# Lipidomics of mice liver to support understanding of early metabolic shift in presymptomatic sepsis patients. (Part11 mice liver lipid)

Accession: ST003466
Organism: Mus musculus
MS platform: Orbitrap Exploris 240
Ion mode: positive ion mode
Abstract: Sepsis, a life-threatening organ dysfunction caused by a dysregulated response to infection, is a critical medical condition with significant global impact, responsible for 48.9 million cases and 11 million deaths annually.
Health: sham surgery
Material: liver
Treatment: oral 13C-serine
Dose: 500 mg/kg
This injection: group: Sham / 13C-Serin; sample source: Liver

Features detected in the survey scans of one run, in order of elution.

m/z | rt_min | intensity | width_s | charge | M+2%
611.168 | 3.28 | 1.1e6 | 4 | - | -
521.118 | 3.28 | 9.9e5 | 3 | 1 | 34
612.169 | 3.28 | 7.2e5 | 4 | 1 | 16
431.068 | 3.28 | 3.0e5 | 5 | 1 | -
684.257 | 3.28 | 2.4e5 | 5 | 1 | 32
633.150 | 3.29 | 4.4e5 | 5 | 1 | 39
649.124 | 3.29 | 3.5e5 | 5 | 1 | 45
688.161 | 3.30 | 3.9e5 | 5 | 1 | 39
556.442 | 3.30 | 2.0e5 | 39 | - | -
295.263 | 3.32 | 3.7e5 | 4 | 1 | -
393.298 | 3.33 | 1.6e6 | 3 | 1 | -
259.190 | 3.33 | 7.6e5 | 3 | 1 | -
416.374 | 3.33 | 7.3e5 | 4 | 1 | -
444.405 | 3.33 | 7.0e5 | 3 | 1 | -
409.272 | 3.33 | 3.7e5 | 3 | 1 | -
282.905 | 3.33 | 3.3e5 | 31 | - | -
263.237 | 3.33 | 3.0e5 | 3 | 1 | -
430.389 | 3.33 | 2.9e5 | 4 | 1 | -
214.918 | 3.33 | 2.6e5 | 32 | - | -
593.158 | 3.34 | 6.7e5 | 4 | 1 | 41
778.211 | 3.39 | 4.0e5 | 5 | 1 | 55
452.446 | 3.39 | 2.0e5 | 4 | - | -
297.082 | 3.43 | 1.6e6 | 4 | - | -
355.070 | 3.43 | 9.7e5 | 4 | 1 | 18
299.062 | 3.43 | 7.0e5 | 5 | - | -
506.209 | 3.43 | 6.7e5 | 3 | 1 | 30
461.151 | 3.43 | 5.6e5 | 4 | 1 | 19
298.082 | 3.43 | 3.5e5 | 4 | - | -
499.107 | 3.43 | 2.7e5 | 4 | 1 | 43
281.051 | 3.43 | 2.6e5 | 4 | 1 | -
482.173 | 3.43 | 2.3e5 | 4 | - | -
299.078 | 3.43 | 2.0e5 | 4 | - | -
221.084 | 3.43 | 1.9e5 | 4 | - | -
656.226 | 3.44 | 2.7e6 | 3 | 1 | 21
723.588 | 3.44 | 2.3e6 | 3 | 1 | 12
362.298 | 3.44 | 2.2e6 | 3 | 2 | -
593.158 | 3.44 | 1.3e6 | 3 | 1 | 31
431.068 | 3.44 | 1.2e6 | 3 | 1 | 19
633.148 | 3.44 | 6.9e5 | 4 | 1 | 32
649.124 | 3.44 | 6.2e5 | 3 | 1 | 28
670.242 | 3.44 | 5.7e5 | 5 | 1 | -
611.168 | 3.44 | 5.3e5 | 3 | 1 | 37
684.257 | 3.44 | 4.4e5 | 4 | 1 | -
503.107 | 3.44 | 2.3e5 | 4 | 1 | 22
630.171 | 3.45 | 1.9e6 | 3 | 1 | 41
658.202 | 3.45 | 1.4e6 | 3 | 1 | 49
521.118 | 3.45 | 1.3e6 | 4 | 1 | 29
635.127 | 3.45 | 6.2e5 | 3 | 1 | 40
672.217 | 3.45 | 4.2e5 | 4 | 1 | 55
429.089 | 3.45 | 3.7e5 | 3 | 1 | 38
596.133 | 3.45 | 2.4e5 | 3 | - | -
447.099 | 3.45 | 2.0e5 | 3 | - | -
651.101 | 3.46 | 4.5e5 | 3 | 1 | 42
595.134 | 3.46 | 3.6e5 | 3 | - | -
490.425 | 3.46 | 1.9e5 | 5 | 1 | -
778.211 | 3.49 | 2.8e5 | 5 | - | -
546.407 | 3.55 | 5.8e5 | 4 | 1 | -
473.318 | 3.55 | 4.4e5 | 4 | - | -
482.405 | 3.55 | 2.6e5 | 43 | - | -
360.363 | 3.56 | 4.6e5 | 44 | - | -
288.922 | 3.56 | 3.6e5 | 31 | - | -
526.431 | 3.56 | 2.9e5 | 43 | - | -
682.179 | 3.56 | 2.5e5 | 4 | - | -
299.062 | 3.57 | 1.4e6 | 5 | 1 | 12
388.394 | 3.57 | 9.6e5 | 47 | - | -
580.192 | 3.57 | 8.6e5 | 4 | 1 | 32
223.064 | 3.57 | 7.0e5 | 4 | - | -
297.082 | 3.57 | 5.6e5 | 5 | 1 | 14
503.107 | 3.57 | 4.7e5 | 4 | - | -
559.074 | 3.57 | 4.6e5 | 4 | 1 | 51
564.160 | 3.57 | 4.2e5 | 3 | 1 | -
593.157 | 3.57 | 3.2e5 | 3 | 1 | -
504.108 | 3.57 | 2.9e5 | 4 | 1 | -
584.451 | 3.57 | 2.4e5 | 3 | - | -
281.052 | 3.58 | 3.5e5 | 6 | - | -
225.043 | 3.58 | 2.2e5 | 4 | - | -
203.086 | 3.59 | 2.9e5 | 5 | - | -
631.195 | 3.59 | 1.9e5 | 13 | - | -
371.101 | 3.60 | 2.2e6 | 4 | 1 | 18
478.178 | 3.60 | 1.3e6 | 4 | 1 | 26
640.478 | 3.60 | 2.3e5 | 5 | - | -
355.070 | 3.61 | 9.7e5 | 4 | 1 | 18
499.107 | 3.61 | 2.8e5 | 4 | 1 | -
483.133 | 3.61 | 2.2e5 | 3 | 1 | 18
645.434 | 3.61 | 2.1e5 | 9 | 1 | -
723.588 | 3.63 | 1.9e6 | 4 | 1 | 12
362.298 | 3.63 | 1.1e6 | 4 | 2 | -
688.162 | 3.64 | 3.3e5 | 5 | 1 | 47
562.402 | 3.65 | 2.1e5 | 3 | 1 | -
838.559 | 3.67 | 2.2e5 | 4 | - | -
476.329 | 3.68 | 2.6e6 | 4 | 1 | -
459.302 | 3.68 | 2.6e6 | 4 | 1 | -
504.360 | 3.68 | 2.5e6 | 3 | 1 | -
518.376 | 3.68 | 1.1e6 | 3 | 1 | -
481.284 | 3.68 | 6.9e5 | 3 | 1 | -
407.316 | 3.68 | 2.4e5 | 3 | - | -
546.407 | 3.68 | 2.2e5 | 3 | - | -
225.043 | 3.74 | 2.4e6 | 4 | - | -
519.139 | 3.74 | 2.0e6 | 4 | - | -
268.978 | 3.75 | 2.4e6 | 6 | - | -
227.451 | 3.75 | 2.3e6 | 5 | - | -
285.010 | 3.75 | 1.9e6 | 3 | - | -
728.229 | 3.75 | 1.3e6 | 5 | - | -
649.124 | 3.78 | 1.9e6 | 4 | 1 | -
521.118 | 3.78 | 1.7e6 | 3 | - | -
658.225 | 3.78 | 1.7e6 | 3 | 1 | -
657.227 | 3.79 | 2.4e6 | 4 | - | -
670.241 | 3.79 | 9.9e5 | 3 | - | -
671.242 | 3.80 | 6.9e5 | 2 | - | -
759.570 | 3.80 | 4.4e5 | 2 | - | -
288.922 | 3.81 | 4.3e5 | 55 | - | -
640.478 | 3.81 | 3.2e5 | 5 | 1 | -
389.397 | 3.81 | 3.0e5 | 19 | - | -
790.558 | 3.82 | 3.9e5 | 5 | 1 | -
645.434 | 3.82 | 2.9e5 | 5 | - | -
238.099 | 3.82 | 2.9e5 | 53 | - | -
368.425 | 3.82 | 2.5e5 | 53 | - | -
572.421 | 3.83 | 4.9e5 | 5 | 1 | 13
354.409 | 3.83 | 4.5e5 | 4 | - | -
696.541 | 3.83 | 2.1e5 | 4 | - | -
668.510 | 3.84 | 3.4e5 | 4 | - | -
499.334 | 3.84 | 2.7e5 | 5 | - | -
612.164 | 3.85 | 3.1e5 | 5 | 1 | 28
669.153 | 3.87 | 2.2e5 | 3 | 1 | 46
709.145 | 3.88 | 2.1e5 | 3 | - | -
774.564 | 3.89 | 2.1e5 | 5 | 1 | -
340.394 | 3.91 | 9.9e5 | 5 | 1 | -
675.676 | 3.92 | 1.3e6 | 3 | 1 | 10
360.324 | 3.92 | 7.4e5 | 4 | 1 | -
376.297 | 3.92 | 2.1e5 | 5 | 1 | -
624.519 | 3.93 | 2.7e5 | 4 | 1 | -
596.488 | 3.93 | 2.0e5 | 3 | 1 | -
242.121 | 3.93 | 1.9e5 | 53 | - | -
716.193 | 3.94 | 3.8e5 | 5 | 1 | 52
744.224 | 3.94 | 2.5e5 | 5 | - | -
745.225 | 3.95 | 2.0e5 | 4 | 1 | 41
612.163 | 4.00 | 1.9e5 | 6 | - | -
371.240 | 4.01 | 2.3e5 | 7 | - | -
513.349 | 4.02 | 2.4e5 | 4 | 1 | -
732.222 | 4.03 | 1.3e6 | 4 | 1 | 49
822.147 | 4.03 | 9.5e5 | 5 | 1 | 71
760.254 | 4.03 | 7.4e5 | 3 | 1 | 53
669.154 | 4.03 | 6.7e5 | 4 | 1 | 44
709.147 | 4.03 | 5.8e5 | 4 | 1 | 45
746.238 | 4.03 | 4.0e5 | 3 | 1 | 58
586.439 | 4.03 | 3.2e5 | 4 | 1 | -
850.179 | 4.03 | 2.6e5 | 5 | 1 | 66
725.120 | 4.03 | 2.6e5 | 4 | 1 | 52
836.544 | 4.05 | 9.6e5 | 5 | 1 | 20
841.499 | 4.05 | 2.0e5 | 4 | 1 | -
819.517 | 4.05 | 1.9e5 | 5 | 1 | -
538.181 | 4.06 | 7.5e5 | 5 | 1 | 33
598.145 | 4.07 | 3.0e5 | 6 | - | -
852.230 | 4.09 | 5.0e5 | 5 | 1 | 73
730.245 | 4.11 | 1.6e6 | 5 | 1 | 48
595.136 | 4.11 | 1.5e6 | 5 | - | -
707.169 | 4.11 | 9.0e5 | 5 | 1 | 46
723.143 | 4.11 | 6.8e5 | 5 | - | -
505.086 | 4.11 | 5.8e5 | 5 | 1 | 39
297.279 | 4.11 | 4.9e5 | 4 | - | -
312.326 | 4.11 | 4.9e5 | 4 | - | -
596.139 | 4.12 | 9.2e5 | 5 | - | -
597.138 | 4.12 | 5.9e5 | 5 | - | -
724.143 | 4.12 | 5.1e5 | 4 | 1 | 29
577.127 | 4.12 | 4.2e5 | 4 | 1 | 33
685.185 | 4.12 | 4.1e5 | 5 | 1 | 52
214.918 | 4.12 | 2.8e5 | 54 | - | -
489.055 | 4.12 | 2.8e5 | 4 | - | -
606.476 | 4.12 | 2.7e5 | 5 | - | -
526.431 | 4.12 | 2.3e5 | 52 | - | -
419.316 | 4.12 | 2.0e5 | 16 | - | -
355.070 | 4.13 | 2.4e5 | 8 | - | -
446.121 | 4.13 | 1.9e5 | 6 | - | -
371.101 | 4.14 | 9.0e5 | 5 | 1 | 17
482.405 | 4.14 | 3.1e5 | 53 | - | -
601.179 | 4.14 | 2.5e5 | 4 | 1 | -
633.150 | 4.14 | 2.5e5 | 11 | - | -
202.078 | 4.15 | 1.8e6 | 5 | 1 | -
638.271 | 4.15 | 8.1e5 | 4 | 1 | 37
503.107 | 4.15 | 6.6e5 | 4 | - | -
617.153 | 4.15 | 6.1e5 | 3 | 1 | 48
299.062 | 4.15 | 4.9e5 | 4 | - | -
504.108 | 4.15 | 3.8e5 | 4 | 1 | -
503.887 | 4.16 | 1.4e6 | 5 | 2 | -
656.226 | 4.16 | 5.6e5 | 6 | 1 | -
1006.769 | 4.16 | 4.0e5 | 3 | 1 | -
203.086 | 4.16 | 3.5e5 | 5 | - | -
623.235 | 4.16 | 3.1e5 | 4 | - | -
336.260 | 4.16 | 2.2e5 | 4 | - | -
610.239 | 4.16 | 2.1e5 | 4 | - | -
797.929 | 4.16 | 1.9e5 | 4 | - | -
850.178 | 4.16 | 1.9e5 | 4 | 1 | -
822.147 | 4.17 | 8.9e5 | 5 | 1 | 58
593.158 | 4.17 | 4.2e5 | 6 | 1 | -
642.211 | 4.20 | 1.3e6 | 4 | 1 | 36
671.243 | 4.20 | 1.9e5 | 7 | - | -
730.245 | 4.24 | 1.1e6 | 4 | 1 | 52
852.230 | 4.24 | 3.2e5 | 6 | - | -
853.231 | 4.24 | 3.2e5 | 5 | 1 | 38
685.187 | 4.25 | 4.6e5 | 4 | - | -
758.276 | 4.25 | 4.1e5 | 5 | 1 | 50
686.187 | 4.25 | 3.3e5 | 4 | 1 | 25
723.143 | 4.25 | 3.1e5 | 4 | 1 | 55
707.169 | 4.25 | 2.8e5 | 4 | 1 | 44
505.087 | 4.25 | 2.1e5 | 5 | - | -
538.181 | 4.29 | 6.8e5 | 5 | 1 | 33
598.148 | 4.32 | 2.7e5 | 4 | 1 | -
726.530 | 4.34 | 1.0e6 | 4 | 1 | 16
670.468 | 4.34 | 8.3e5 | 5 | 1 | 11
698.498 | 4.34 | 2.6e5 | 5 | 1 | -
712.514 | 4.35 | 1.9e5 | 3 | 1 | -
822.147 | 4.36 | 1.0e6 | 5 | 1 | 64
818.242 | 4.36 | 5.8e5 | 7 | - | -
819.243 | 4.36 | 4.9e5 | 7 | 1 | 33
714.250 | 4.36 | 3.6e5 | 5 | - | -
715.250 | 4.36 | 2.8e5 | 4 | 1 | 31
429.089 | 4.36 | 2.6e5 | 11 | 1 | 26
727.143 | 4.37 | 5.8e5 | 8 | 1 | 53
300.145 | 4.37 | 3.4e5 | 54 | - | -
850.179 | 4.37 | 2.9e5 | 6 | 1 | 67
788.196 | 4.37 | 2.8e5 | 6 | 1 | -
783.110 | 4.38 | 1.4e6 | 7 | 1 | 62
804.227 | 4.38 | 1.2e6 | 6 | 1 | 54
767.135 | 4.38 | 4.4e5 | 5 | 1 | 61
852.230 | 4.38 | 3.1e5 | 5 | 1 | -
667.176 | 4.41 | 9.4e5 | 7 | 1 | 57
730.245 | 4.41 | 7.8e5 | 8 | 1 | 54
503.887 | 4.41 | 5.9e5 | 5 | 2 | -
788.543 | 4.42 | 4.5e5 | 5 | 1 | -
758.276 | 4.42 | 3.2e5 | 7 | 1 | 57
707.169 | 4.42 | 2.7e5 | 7 | 1 | -
780.190 | 4.42 | 2.3e5 | 9 | 1 | 62
745.261 | 4.42 | 1.9e5 | 7 | - | -
771.517 | 4.44 | 1.9e5 | 5 | 1 | -
445.120 | 4.45 | 1.8e6 | 5 | 1 | 23
580.228 | 4.45 | 1.5e6 | 5 | 1 | 35
355.070 | 4.45 | 4.7e5 | 5 | 1 | 15
239.095 | 4.45 | 3.5e5 | 4 | - | -
535.170 | 4.45 | 3.2e5 | 4 | 1 | 36
221.084 | 4.45 | 2.9e5 | 5 | - | -
972.164 | 4.46 | 5.0e5 | 5 | 1 | 73
422.399 | 4.48 | 5.5e5 | 5 | 1 | -
857.614 | 4.49 | 3.9e5 | 5 | 1 | 25
806.507 | 4.49 | 2.2e5 | 4 | 1 | -
842.578 | 4.49 | 2.0e5 | 5 | - | -
620.491 | 4.49 | 2.0e5 | 5 | 1 | -
829.584 | 4.50 | 2.3e6 | 4 | 1 | 18
843.601 | 4.50 | 6.6e5 | 5 | 1 | 18
714.250 | 4.53 | 1.9e5 | 4 | - | -
751.619 | 4.54 | 1.1e6 | 4 | 1 | 11
376.313 | 4.54 | 9.7e5 | 5 | 2 | -
640.195 | 4.55 | 2.5e6 | 4 | - | -
641.196 | 4.55 | 1.7e6 | 4 | 1 | 28
202.078 | 4.55 | 1.4e6 | 5 | 1 | -
299.062 | 4.55 | 6.8e5 | 4 | - | -
654.210 | 4.55 | 4.3e5 | 5 | 1 | -
203.086 | 4.55 | 3.5e5 | 5 | - | -
836.200 | 4.55 | 2.1e5 | 5 | 1 | 64
297.082 | 4.56 | 4.4e5 | 5 | 1 | -
823.605 | 4.56 | 2.1e5 | 5 | 1 | -
778.915 | 4.56 | 2.1e5 | 7 | - | -
778.538 | 4.57 | 6.4e5 | 5 | 1 | -
765.179 | 4.57 | 2.3e5 | 5 | - | -
694.525 | 4.57 | 1.9e5 | 25 | - | -
554.442 | 4.59 | 1.5e6 | 4 | 1 | 12
658.439 | 4.59 | 2.3e5 | 4 | 1 | -
806.243 | 4.62 | 3.2e5 | 6 | 1 | 71
743.174 | 4.62 | 2.5e5 | 6 | - | -
744.175 | 4.64 | 2.0e5 | 6 | 1 | -
446.121 | 4.72 | 1.6e6 | 7 | - | -
519.139 | 4.74 | 1.2e6 | 6 | - | -
447.118 | 4.74 | 1.0e6 | 8 | - | -
503.107 | 4.75 | 2.1e6 | 4 | - | -
429.089 | 4.75 | 1.9e6 | 5 | - | -
268.978 | 4.75 | 1.6e6 | 6 | - | -
223.064 | 4.75 | 1.5e6 | 3 | - | -
817.258 | 4.76 | 2.2e6 | 4 | - | -
225.043 | 4.76 | 2.1e6 | 6 | - | -
227.451 | 4.76 | 1.8e6 | 5 | - | -
285.010 | 4.76 | 1.4e6 | 5 | - | -
702.214 | 4.81 | 1.4e6 | 13 | 1 | 58
612.163 | 4.81 | 6.3e5 | 9 | 1 | -
778.538 | 4.81 | 5.1e5 | 3 | - | -
357.067 | 4.82 | 2.4e5 | 5 | - | -
838.559 | 4.83 | 6.0e5 | 5 | 1 | -
828.553 | 4.83 | 5.4e5 | 9 | - | -
238.099 | 4.83 | 2.6e5 | 75 | - | -
376.313 | 4.84 | 6.2e5 | 5 | 2 | -
580.228 | 4.84 | 4.3e5 | 4 | - | -
913.198 | 4.84 | 3.1e5 | 3 | - | -
751.619 | 4.86 | 9.7e5 | 5 | 1 | -
573.126 | 4.86 | 5.9e5 | 5 | 1 | 47
875.653 | 4.89 | 1.9e5 | 13 | - | -
804.226 | 4.91 | 8.6e5 | 5 | 1 | 52
745.154 | 4.92 | 1.6e6 | 5 | 1 | 67
783.109 | 4.92 | 1.6e6 | 5 | 1 | 69
789.197 | 4.92 | 3.6e5 | 3 | - | -
788.196 | 4.92 | 3.5e5 | 5 | - | -
350.892 | 4.92 | 2.9e5 | 54 | - | -
818.237 | 4.93 | 4.6e5 | 5 | 1 | -
875.988 | 4.93 | 2.3e5 | 6 | - | -
753.062 | 4.93 | 2.0e5 | 3 | - | -
696.483 | 4.94 | 2.2e5 | 5 | 1 | -
836.199 | 4.95 | 1.7e6 | 6 | 1 | 61
730.245 | 4.95 | 2.1e5 | 8 | - | -
645.476 | 4.96 | 4.5e5 | 5 | 2 | -
430.653 | 4.96 | 2.0e5 | 6 | 3 | -
754.538 | 5.00 | 2.6e6 | 7 | 1 | 15
519.139 | 5.00 | 1.1e6 | 5 | 1 | 29
503.108 | 5.00 | 5.3e5 | 5 | 1 | 31
624.255 | 5.00 | 3.0e5 | 5 | 1 | 35
686.181 | 5.00 | 1.9e5 | 7 | 1 | 55
568.457 | 5.01 | 2.7e6 | 5 | 1 | 11
878.569 | 5.03 | 5.2e5 | 5 | 1 | 22
786.507 | 5.03 | 3.5e5 | 5 | 1 | 13
804.554 | 5.05 | 1.9e6 | 7 | 1 | 21
864.231 | 5.09 | 2.4e5 | 13 | 1 | 81
822.146 | 5.09 | 2.0e5 | 5 | 1 | 54
566.212 | 5.10 | 4.2e5 | 5 | 1 | 35
429.373 | 5.10 | 3.9e5 | 5 | 1 | 14
469.365 | 5.10 | 3.1e5 | 5 | - | -
972.164 | 5.10 | 3.0e5 | 9 | 1 | 83
772.549 | 5.11 | 4.8e5 | 6 | 1 | 23
535.170 | 5.15 | 8.0e5 | 5 | 1 | 33
552.197 | 5.15 | 4.5e5 | 6 | 1 | 31
778.538 | 5.16 | 1.7e6 | 7 | 1 | -
900.560 | 5.18 | 3.1e5 | 5 | 1 | 21
926.249 | 5.19 | 5.0e5 | 6 | 1 | 75
788.543 | 5.19 | 4.2e5 | 6 | 1 | 14
678.531 | 5.23 | 2.5e5 | 9 | 1 | -
714.214 | 5.24 | 8.2e5 | 4 | 1 | 49
728.229 | 5.24 | 2.8e5 | 5 | 1 | -
669.155 | 5.25 | 1.3e6 | 5 | 1 | 55
707.111 | 5.25 | 3.7e5 | 5 | 1 | 51
915.016 | 5.25 | 2.0e5 | 7 | - | -
802.536 | 5.26 | 4.4e5 | 7 | 1 | -
738.305 | 5.26 | 2.8e5 | 5 | - | -
675.758 | 5.26 | 2.0e5 | 3 | - | -
739.305 | 5.27 | 2.2e5 | 5 | 1 | 29
788.196 | 5.29 | 4.0e5 | 6 | 1 | -
745.154 | 5.29 | 3.9e5 | 5 | 1 | 63
748.152 | 5.29 | 2.1e5 | 5 | 1 | -
818.242 | 5.30 | 1.5e6 | 6 | 1 | 58
776.195 | 5.30 | 3.0e5 | 4 | 1 | 47
701.559 | 5.30 | 2.1e5 | 7 | - | -
672.163 | 5.31 | 4.4e5 | 8 | 1 | 40
612.200 | 5.32 | 1.2e6 | 7 | 1 | 38
462.147 | 5.32 | 8.5e5 | 7 | 1 | 26
446.121 | 5.33 | 2.2e5 | 11 | - | -
811.522 | 5.34 | 4.3e5 | 6 | 1 | -
790.558 | 5.34 | 3.5e5 | 7 | 1 | 23
808.512 | 5.35 | 1.2e6 | 7 | 1 | 40
826.535 | 5.36 | 2.9e5 | 9 | 1 | 26
426.431 | 5.36 | 1.9e5 | 5 | - | -
927.250 | 5.37 | 2.9e5 | 6 | - | -
445.120 | 5.39 | 5.1e5 | 11 | - | -
727.305 | 5.39 | 3.4e5 | 6 | - | -
705.212 | 5.39 | 2.9e5 | 15 | - | -
762.508 | 5.39 | 2.4e5 | 7 | 1 | -
917.197 | 5.39 | 2.0e5 | 5 | - | -
355.070 | 5.41 | 6.9e5 | 5 | 1 | 18
712.292 | 5.41 | 6.7e5 | 5 | - | -
713.293 | 5.41 | 5.4e5 | 5 | - | -
969.261 | 5.41 | 4.8e5 | 6 | 1 | -
684.454 | 5.41 | 4.6e5 | 5 | 1 | -
697.253 | 5.41 | 4.2e5 | 5 | - | -
728.304 | 5.41 | 3.7e5 | 5 | 1 | -
955.244 | 5.41 | 3.0e5 | 6 | 1 | -
704.521 | 5.41 | 2.7e5 | 11 | - | -
672.179 | 5.41 | 2.7e5 | 3 | - | -
711.268 | 5.41 | 2.7e5 | 4 | - | -
954.243 | 5.41 | 2.3e5 | 5 | - | -
928.248 | 5.41 | 2.3e5 | 6 | 1 | -
629.196 | 5.41 | 2.0e5 | 5 | - | -
912.197 | 5.42 | 2.4e6 | 5 | 1 | 68
202.078 | 5.42 | 2.4e6 | 5 | 1 | -
940.229 | 5.42 | 1.1e6 | 4 | 1 | 76
691.172 | 5.42 | 5.5e5 | 5 | - | -
203.086 | 5.42 | 5.2e5 | 5 | - | -
692.172 | 5.42 | 4.4e5 | 4 | 1 | -
671.184 | 5.42 | 3.7e5 | 5 | - | -
714.288 | 5.42 | 2.9e5 | 5 | 1 | -
577.126 | 5.42 | 2.8e5 | 5 | 1 | -
926.249 | 5.42 | 2.6e5 | 7 | - | -
299.062 | 5.42 | 2.4e5 | 6 | - | -
684.257 | 5.42 | 2.1e5 | 6 | - | -
690.268 | 5.42 | 2.0e5 | 7 | - | -
934.128 | 5.42 | 2.0e5 | 5 | - | -
804.265 | 5.43 | 5.0e5 | 5 | 1 | 45
726.304 | 5.43 | 4.6e5 | 6 | - | -
968.260 | 5.43 | 4.4e5 | 7 | - | -
730.245 | 5.43 | 2.2e5 | 21 | - | -
935.128 | 5.43 | 2.0e5 | 5 | - | -
914.347 | 5.43 | 1.9e5 | 7 | - | -
744.260 | 5.43 | 1.9e5 | 28 | - | -
685.259 | 5.43 | 1.9e5 | 5 | 1 | -
971.258 | 5.44 | 1.9e5 | 6 | - | -
716.229 | 5.45 | 1.1e6 | 5 | 1 | 48
557.457 | 5.49 | 3.0e5 | 5 | 1 | -
630.546 | 5.51 | 2.3e5 | 6 | 1 | -
